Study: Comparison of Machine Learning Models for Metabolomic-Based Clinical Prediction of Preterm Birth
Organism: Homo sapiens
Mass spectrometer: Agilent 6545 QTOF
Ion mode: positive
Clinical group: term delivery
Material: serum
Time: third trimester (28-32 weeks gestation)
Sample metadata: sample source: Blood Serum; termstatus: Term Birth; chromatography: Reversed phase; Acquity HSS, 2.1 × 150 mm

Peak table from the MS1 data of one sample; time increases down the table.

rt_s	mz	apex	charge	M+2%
631	486.327	6.5e2	-	-
631	494.841	2.1e3	2	-
631	634.428	4.6e2	-	-
632	611.913	8.1e2	-	-
632	346.133	4.9e2	-	-
632	614.392	2.0e3	-	-
633	547.380	2.0e3	-	-
633	335.182	6.3e2	-	-
633	497.820	2.7e3	2	-
634	732.544	7.3e2	-	-
634	612.415	6.2e2	-	-
634	380.746	4.6e2	-	-
634	614.893	1.4e3	-	-
634	738.503	1.3e3	-	-
634	321.239	6.2e2	-	-
634	615.394	5.0e2	-	-
635	380.245	8.9e2	-	-
635	495.306	5.0e2	-	-
637	91.504	3.0e3	-	-
637	592.378	2.4e3	1	-
637	401.265	5.7e2	-	-
637	459.789	5.4e2	-	-
637	89.008	5.6e2	-	-
638	472.827	1.9e3	2	-
638	592.880	1.6e3	-	-
638	236.164	1.9e3	1	-
638	399.198	6.9e2	-	-
638	317.208	6.2e2	-	-
639	299.161	8.0e2	-	-
639	589.900	1.0e3	2	-
639	927.620	6.1e2	1	-
639	421.232	2.7e3	1	-
639	475.807	2.5e3	2	-
639	296.153	1.2e3	2	-
639	399.249	8.3e2	-	-
639	92.503	5.8e2	-	-
640	199.093	3.0e3	2	-
640	161.096	9.4e2	-	-
640	688.518	5.6e2	-	-
641	464.313	1.3e3	-	-
641	117.959	6.8e2	-	-
642	687.438	5.6e2	2	-
643	283.224	8.0e2	-	-
643	503.354	6.9e2	-	-
644	693.474	3.3e3	1	-
644	567.888	1.3e3	2	-
644	570.365	2.9e3	2	-
644	327.250	6.5e2	-	-
645	371.275	6.7e2	-	-
645	883.594	7.7e2	-	-
646	571.368	6.8e2	-	-
646	397.198	6.5e2	-	-
646	442.300	5.0e2	2	-
646	450.814	1.7e3	2	-
646	662.948	4.7e2	-	-
647	665.425	8.6e2	-	-
647	454.295	6.6e2	-	-
648	335.124	1.2e3	-	-
648	567.349	9.8e2	-	-
648	281.172	2.3e3	-	-
648	367.187	1.2e3	-	-
649	665.927	6.5e2	2	-
649	548.854	1.9e3	-	-
649	545.875	1.5e3	2	-
649	69.994	6.8e2	-	-
650	549.355	7.2e2	-	-
650	508.375	6.3e2	-	-
651	409.198	3.1e3	-	-
651	548.352	3.2e3	-	-
652	438.788	6.3e2	-	-
652	428.801	1.1e3	2	-
653	431.279	2.9e3	2	-
653	649.448	1.8e3	1	-
653	438.287	1.3e3	-	-
653	643.412	1.2e3	-	-
653	853.584	4.7e2	-	-
654	314.305	8.1e2	-	-
654	640.934	5.5e2	2	-
654	269.247	7.6e2	-	-
654	518.367	4.6e2	-	-
655	839.568	1.2e3	1	-
655	524.363	8.4e2	-	-
655	140.068	5.1e2	-	-
655	490.336	4.9e2	-	-
655	339.157	1.2e3	-	-
655	643.914	7.2e2	2	-
655	515.347	4.6e2	-	-
655	381.143	5.0e2	-	-
655	695.395	4.6e2	-	-
656	523.861	1.4e3	-	-
656	341.153	4.8e2	-	-
656	279.159	2.9e3	1	-
656	579.292	1.9e3	1	-
656	526.841	1.6e3	2	-
657	317.114	4.6e2	-	-
657	324.216	1.7e3	1	-
657	409.198	3.2e3	1	-
658	618.921	6.5e2	-	-
658	445.294	5.4e2	-	-
659	526.339	3.2e3	-	-
